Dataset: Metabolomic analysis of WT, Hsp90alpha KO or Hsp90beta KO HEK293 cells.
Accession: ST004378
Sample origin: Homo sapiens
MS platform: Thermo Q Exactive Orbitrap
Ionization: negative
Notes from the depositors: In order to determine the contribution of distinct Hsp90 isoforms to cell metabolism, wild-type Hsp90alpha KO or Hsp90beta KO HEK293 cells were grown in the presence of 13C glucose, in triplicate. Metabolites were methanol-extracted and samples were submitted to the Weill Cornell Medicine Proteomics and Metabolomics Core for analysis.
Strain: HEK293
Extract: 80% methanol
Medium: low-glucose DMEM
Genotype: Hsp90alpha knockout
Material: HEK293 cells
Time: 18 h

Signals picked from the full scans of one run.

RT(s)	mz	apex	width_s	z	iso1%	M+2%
868	408.012	2.5e6	15	1	9	5
868	485.972	1.5e6	19	-	-	-
868	217.003	1.2e6	31	1	6	-
868	281.972	5.5e5	15	2	26	-
868	243.485	5.0e5	15	-	-	-
868	284.481	4.7e5	16	2	24	-
870	487.978	8.2e6	19	1	10	6
870	128.035	4.4e6	17	-	-	-
870	486.975	9.5e5	19	-	-	-
872	112.986	1.6e6	10	-	-	-
878	111.009	5.4e5	6	-	-	-
881	481.977	2.5e6	18	1	11	13
881	486.994	1.1e6	18	-	-	-
881	402.011	7.3e5	18	1	10	11
882	89.024	3.6e6	16	-	-	-
885	138.020	4.2e6	25	-	-	-
885	87.009	8.3e5	272	-	-	-
886	195.033	6.6e5	19	-	-	-
887	191.020	4.8e7	20	1	11	24
887	128.035	4.3e6	28	-	-	-
888	111.009	1.2e6	23	-	-	-
892	89.024	3.6e6	6	-	-	-
892	92.035	1.1e6	97	-	-	-
892	338.989	1.1e6	32	1	9	7
893	345.009	3.9e6	29	-	-	-
893	341.999	9.3e5	28	1	13	-
895	145.098	8.0e5	5	-	-	-
896	173.009	3.3e6	14	1	12	24
896	129.019	1.2e6	18	-	-	-
897	138.020	4.1e6	20	-	-	-
897	177.040	1.8e6	30	-	-	-
902	96.970	2.5e6	135	-	-	-
904	130.087	9.1e5	63	-	-	-
905	145.098	7.4e6	8	-	-	-
906	89.024	3.5e6	19	-	-	-
907	194.946	7.3e5	95	-	-	-
911	145.098	8.9e6	10	1	7	1
914	128.035	4.0e6	10	-	-	-
914	422.088	1.9e6	14	1	20	10
920	138.020	4.0e6	13	-	-	-
920	89.025	3.4e6	6	-	-	-
920	177.040	1.7e6	13	-	-	-
923	128.035	4.0e6	10	-	-	-
924	173.104	1.2e6	6	-	-	-
928	521.983	1.5e6	19	1	15	19
928	527.000	1.2e6	19	1	20	7
928	442.017	4.8e5	20	1	14	17
937	138.020	4.0e6	23	-	-	-
940	173.104	6.2e6	15	1	6	-
952	579.030	1.2e6	15	1	19	7
952	590.067	5.4e5	15	1	8	-
953	585.050	8.6e5	17	1	17	19
954	89.024	3.3e6	37	-	-	-
961	248.023	1.1e6	19	1	11	9
963	128.035	3.9e6	64	-	-	-
963	130.087	8.4e5	108	-	-	-
975	178.973	8.3e5	37	-	-	-
984	89.024	3.2e6	18	-	-	-
986	138.020	4.1e6	64	-	-	-
990	179.014	6.6e5	123	-	-	-
994	92.035	9.5e5	39	-	-	-
1003	177.040	1.8e6	59	-	-	-
1003	178.973	9.6e5	45	1	3	-
1007	89.024	3.2e6	4	-	-	-
1012	116.929	1.9e6	65	-	-	-
1013	194.906	5.8e5	33	-	-	-
1018	138.020	4.2e6	6	-	-	-
1020	89.024	3.3e6	14	-	-	-
1020	115.040	8.5e5	186	-	-	-
1022	320.062	1.5e7	15	1	13	5
1022	419.988	1.1e6	13	1	20	6
1023	302.052	3.2e6	15	1	13	5
1025	138.020	4.2e6	19	-	-	-
1025	89.024	3.2e6	22	-	-	-
1025	177.040	1.9e6	40	1	8	-
1025	112.986	1.8e6	135	-	-	-
1025	342.044	1.5e6	19	-	-	-
1026	128.035	3.7e6	26	-	-	-
1026	121.030	7.5e5	421	-	-	-
1027	92.035	9.6e5	26	-	-	-
1027	127.015	5.8e5	277	-	-	-
1029	124.040	5.0e5	417	-	-	-
1032	221.025	9.4e5	186	-	-	-
1042	179.014	7.9e5	59	-	-	-
1047	89.024	3.0e6	5	-	-	-
1049	141.017	4.6e6	103	1	5	1
1173	141.017	1.6e6	6	1	4	1
1173	96.970	1.6e6	10	-	-	-
1197	98.025	8.3e5	5	1	11	-
1199	83.025	3.0e6	8	1	3	-
1199	98.025	2.1e6	10	1	4	1
1199	75.009	1.4e6	5	1	2	1
1199	106.041	9.5e5	10	1	5	-
1199	92.025	7.0e5	14	1	5	6
1199	97.041	6.0e5	16	-	-	-
1199	109.041	5.6e5	16	-	-	-
1199	126.965	5.1e5	14	-	-	-
1199	99.020	4.7e5	16	1	3	-
1201	117.019	7.0e5	14	1	4	-
1210	83.025	2.7e6	12	-	-	-
